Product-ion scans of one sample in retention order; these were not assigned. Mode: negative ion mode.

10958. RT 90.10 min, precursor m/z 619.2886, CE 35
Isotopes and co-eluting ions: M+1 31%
315.070; 100 | 303.254; 58 | 241.062; 42 | 223.066; 34 | 333.126; 9 | 297.295; 7 | 439.199; 5 | 259.264; 4

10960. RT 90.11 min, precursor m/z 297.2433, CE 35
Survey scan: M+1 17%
279.244; 100 | 197.196; 41 | 169.141; 19 | 179.159; 6 | 183.118; 4 | 171.167; 4 | 261.289; 3 | 113.049; 3

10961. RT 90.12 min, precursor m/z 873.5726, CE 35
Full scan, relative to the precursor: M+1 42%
436.367; 100 | 437.382; 37 | 675.296; 12 | 641.650; 11 | 313.152; 9 | 815.667; 8 | 554.223; 6 | 728.585; 6 | 850.632; 5 | 576.122; 3

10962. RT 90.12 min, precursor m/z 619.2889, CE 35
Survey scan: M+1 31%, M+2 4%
315.104; 100 | 303.306; 55 | 241.017; 40 | 223.009; 37 | 333.263; 13 | 259.250; 7 | 600.398; 5 | 439.335; 5

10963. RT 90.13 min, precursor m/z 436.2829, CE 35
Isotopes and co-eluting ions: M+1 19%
195.987; 100 | 376.313; 83 | 197.006; 36 | 240.249; 20 | 377.322; 17 | 375.340; 11 | 239.284; 10 | 139.979; 8 | 197.987; 6 | 394.333; 5 | 241.220; 3

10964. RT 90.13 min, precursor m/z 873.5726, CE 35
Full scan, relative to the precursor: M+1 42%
437.454; 100 | 438.417; 28 | 417.303; 22 | 537.602; 19 | 649.342; 19 | 491.505; 16 | 405.254; 15 | 419.517; 14 | 355.164; 11 | 557.418; 11 | 581.525; 10 | 293.324; 10 | 596.567; 8 | 799.569; 8 | 775.455; 6 | 831.546; 6 | 603.603; 5 | 681.483; 5 | 436.252; 5

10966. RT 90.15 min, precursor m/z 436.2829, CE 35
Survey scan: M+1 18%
195.974; 100 | 376.306; 84 | 197.001; 40 | 240.217; 21 | 377.338; 19 | 375.299; 16 | 140.032; 12 | 198.102; 10 | 239.234; 9

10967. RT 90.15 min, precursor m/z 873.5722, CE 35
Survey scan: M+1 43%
437.240; 100 | 436.510; 78 | 297.135; 64 | 591.499; 48 | 438.296; 45 | 814.487; 42 | 828.968; 24 | 753.519; 21 | 731.563; 20 | 840.482; 15 | 815.554; 14 | 842.954; 11 | 469.248; 10 | 297.740; 8 | 857.537; 7

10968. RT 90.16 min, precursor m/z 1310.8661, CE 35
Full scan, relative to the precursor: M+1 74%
1270.111; 100

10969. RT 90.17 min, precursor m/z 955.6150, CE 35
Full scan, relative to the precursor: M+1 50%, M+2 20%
436.400; 100 | 437.440; 84 | 497.201; 3

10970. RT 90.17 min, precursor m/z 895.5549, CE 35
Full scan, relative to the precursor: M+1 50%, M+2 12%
436.425; 100 | 834.381; 3

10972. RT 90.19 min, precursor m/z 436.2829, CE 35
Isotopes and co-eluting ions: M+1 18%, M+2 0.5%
195.998; 100 | 375.292; 83 | 239.287; 27 | 139.946; 7 | 393.385; 4

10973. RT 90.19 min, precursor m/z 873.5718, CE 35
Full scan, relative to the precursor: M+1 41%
437.474; 100 | 436.297; 84 | 438.403; 45 | 815.765; 35 | 788.249; 18 | 857.455; 14 | 449.291; 13 | 505.343; 11 | 829.675; 9 | 747.290; 7 | 527.359; 5 | 813.387; 5 | 258.232; 5 | 837.581; 3 | 465.016; 3

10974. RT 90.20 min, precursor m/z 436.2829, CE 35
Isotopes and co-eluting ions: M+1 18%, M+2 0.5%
195.976; 100 | 376.327; 77 | 197.061; 33 | 240.280; 22 | 377.311; 20 | 375.432; 13 | 239.272; 10 | 139.948; 9 | 198.114; 7 | 394.370; 4

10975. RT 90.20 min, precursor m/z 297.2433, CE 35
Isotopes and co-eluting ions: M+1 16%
279.267; 100 | 197.211; 41 | 169.065; 21 | 183.109; 13 | 198.082; 9 | 171.189; 8 | 179.140; 7 | 251.160; 7 | 170.170; 3

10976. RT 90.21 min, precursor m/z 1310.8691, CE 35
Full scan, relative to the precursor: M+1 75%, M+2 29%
1248.879; 100

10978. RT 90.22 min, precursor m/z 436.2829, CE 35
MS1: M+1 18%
195.964; 100 | 375.283; 75 | 239.261; 29 | 139.904; 6

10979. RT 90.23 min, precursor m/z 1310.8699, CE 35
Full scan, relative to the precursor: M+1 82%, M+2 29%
1213.650; 100 | 896.556; 61

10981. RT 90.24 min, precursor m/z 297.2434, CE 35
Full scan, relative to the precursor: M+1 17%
279.225; 100 | 197.153; 45 | 280.314; 42 | 169.151; 21 | 183.193; 15 | 171.071; 12 | 198.202; 10 | 251.280; 7 | 170.067; 5 | 179.198; 4 | 184.159; 4

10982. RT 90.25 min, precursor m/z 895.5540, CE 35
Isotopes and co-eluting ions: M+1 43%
436.357; 100 | 834.383; 6 | 375.349; 3

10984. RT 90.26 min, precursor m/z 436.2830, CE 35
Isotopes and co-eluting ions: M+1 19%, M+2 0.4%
195.986; 100 | 375.277; 71 | 139.950; 6

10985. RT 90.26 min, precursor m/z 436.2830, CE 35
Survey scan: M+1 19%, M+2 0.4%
195.994; 100 | 375.312; 55 | 376.359; 39 | 239.255; 21 | 196.931; 13 | 139.992; 9 | 153.005; 4

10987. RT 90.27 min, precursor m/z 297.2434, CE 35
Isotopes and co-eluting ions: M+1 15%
279.224; 100 | 280.291; 40 | 197.194; 30 | 183.075; 25 | 169.117; 22 | 171.047; 11 | 251.225; 9 | 198.162; 8 | 179.192; 7 | 184.142; 6

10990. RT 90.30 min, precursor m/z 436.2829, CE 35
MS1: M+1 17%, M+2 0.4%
196.014; 100 | 375.301; 76 | 239.247; 22 | 376.405; 22 | 139.974; 8 | 197.006; 7

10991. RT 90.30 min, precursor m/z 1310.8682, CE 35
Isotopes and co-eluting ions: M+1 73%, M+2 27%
555.615; 100

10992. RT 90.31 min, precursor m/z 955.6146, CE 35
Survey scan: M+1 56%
436.341; 100

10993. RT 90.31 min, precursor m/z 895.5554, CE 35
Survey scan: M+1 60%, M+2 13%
436.364; 100 | 834.540; 4

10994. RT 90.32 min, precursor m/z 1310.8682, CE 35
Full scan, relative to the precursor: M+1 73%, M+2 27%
874.891; 100

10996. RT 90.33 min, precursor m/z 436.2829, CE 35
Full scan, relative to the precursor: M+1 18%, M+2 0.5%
195.975; 100 | 375.287; 60 | 376.322; 34 | 239.170; 20 | 197.002; 9 | 139.974; 7

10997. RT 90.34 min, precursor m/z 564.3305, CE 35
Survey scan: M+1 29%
504.383; 100

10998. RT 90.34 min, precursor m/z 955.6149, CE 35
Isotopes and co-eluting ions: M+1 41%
436.320; 100

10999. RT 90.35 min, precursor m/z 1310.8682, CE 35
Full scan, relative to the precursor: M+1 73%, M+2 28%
1014.146; 100 | 1291.977; 73

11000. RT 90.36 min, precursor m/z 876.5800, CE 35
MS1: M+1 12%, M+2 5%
436.340; 100 | 816.542; 44 | 309.174; 41 | 438.454; 37 | 817.616; 27 | 830.374; 19 | 831.289; 15 | 439.539; 14 | 437.307; 14 | 717.674; 12 | 375.243; 11 | 674.421; 10 | 858.586; 10 | 807.440; 8 | 501.232; 7 | 297.178; 6

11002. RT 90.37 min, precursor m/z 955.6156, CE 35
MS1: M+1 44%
436.423; 100 | 375.315; 3

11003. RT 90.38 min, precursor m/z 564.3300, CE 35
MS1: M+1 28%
504.335; 100

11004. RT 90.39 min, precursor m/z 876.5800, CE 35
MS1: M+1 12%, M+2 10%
436.330; 100 | 530.363; 17 | 437.728; 17 | 817.802; 14 | 832.394; 13 | 438.507; 10 | 648.484; 9 | 780.324; 7 | 858.390; 6 | 303.196; 4 | 553.541; 4 | 595.214; 4 | 602.551; 4 | 858.991; 3 | 830.646; 3 | 375.440; 3

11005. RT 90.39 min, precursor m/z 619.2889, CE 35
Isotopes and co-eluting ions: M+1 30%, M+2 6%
315.069; 100 | 303.285; 63 | 241.082; 39 | 222.977; 25 | 316.052; 13 | 259.166; 12 | 333.155; 12 | 260.158; 4

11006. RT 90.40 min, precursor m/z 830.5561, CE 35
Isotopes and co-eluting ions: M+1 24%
436.354; 100 | 758.285; 43 | 746.575; 36 | 566.036; 24 | 574.303; 23 | 327.369; 18 | 812.252; 17 | 816.163; 17 | 786.466; 17 | 742.468; 14 | 454.316; 8 | 762.323; 8 | 315.909; 7 | 770.537; 7 | 794.337; 7 | 504.982; 5 | 498.501; 5

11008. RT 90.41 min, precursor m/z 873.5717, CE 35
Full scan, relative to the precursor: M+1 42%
436.310; 100

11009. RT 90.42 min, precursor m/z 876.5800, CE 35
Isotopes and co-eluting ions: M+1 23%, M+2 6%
437.733; 100 | 832.585; 47 | 436.526; 36 | 817.550; 34 | 859.096; 25 | 816.678; 23 | 439.057; 23 | 766.740; 20 | 439.668; 17 | 858.308; 13 | 788.886; 9 | 511.600; 8 | 706.408; 8 | 843.773; 5 | 586.337; 3

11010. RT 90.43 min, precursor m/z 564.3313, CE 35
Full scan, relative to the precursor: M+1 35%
504.380; 100

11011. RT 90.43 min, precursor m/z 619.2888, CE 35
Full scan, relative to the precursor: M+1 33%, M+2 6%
315.177; 100 | 303.307; 45 | 241.088; 37 | 223.077; 25 | 304.363; 16 | 333.150; 13 | 259.196; 9 | 316.231; 6 | 439.419; 4

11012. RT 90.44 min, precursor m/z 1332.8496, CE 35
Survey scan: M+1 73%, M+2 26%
839.949; 100 | 834.859; 86 | 1210.735; 63 | 895.827; 51 | 1271.700; 44 | 1311.958; 32

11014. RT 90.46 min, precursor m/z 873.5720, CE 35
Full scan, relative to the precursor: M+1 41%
436.419; 100 | 375.318; 5

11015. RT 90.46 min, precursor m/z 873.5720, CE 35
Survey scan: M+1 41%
436.410; 100 | 437.491; 6

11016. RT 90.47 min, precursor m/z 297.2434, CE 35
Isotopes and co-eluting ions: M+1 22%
279.258; 100 | 183.176; 32 | 197.181; 24 | 185.097; 18 | 171.094; 18 | 251.283; 8 | 169.161; 6 | 253.256; 5

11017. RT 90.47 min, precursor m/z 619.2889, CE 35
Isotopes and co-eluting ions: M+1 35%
315.076; 100 | 303.338; 53 | 223.026; 38 | 241.106; 37 | 259.273; 23 | 333.123; 15 | 600.377; 4 | 439.123; 4

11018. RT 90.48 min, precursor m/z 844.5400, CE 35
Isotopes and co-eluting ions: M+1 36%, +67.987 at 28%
784.542; 100 | 748.348; 79 | 825.890; 61 | 514.452; 55 | 308.915; 49 | 552.546; 37 | 699.535; 19 | 436.106; 18 | 297.349; 18 | 431.368; 18 | 566.259; 16 | 789.707; 10 | 257.977; 7

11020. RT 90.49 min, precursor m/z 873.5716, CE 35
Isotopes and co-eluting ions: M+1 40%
436.319; 100

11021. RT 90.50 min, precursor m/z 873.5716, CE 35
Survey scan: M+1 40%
436.375; 100 | 375.349; 4 | 437.418; 4

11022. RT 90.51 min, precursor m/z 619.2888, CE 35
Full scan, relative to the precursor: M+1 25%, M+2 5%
315.130; 100 | 303.344; 60 | 241.040; 43 | 222.961; 30 | 333.191; 18 | 259.145; 8 | 439.374; 3

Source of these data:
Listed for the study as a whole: food metagenome, blank sample
Mass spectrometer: LTQ-FT (Thermo Fisher Scientific)
Sample: organism: food metagenome; food: Pork sausage Vienna
Study: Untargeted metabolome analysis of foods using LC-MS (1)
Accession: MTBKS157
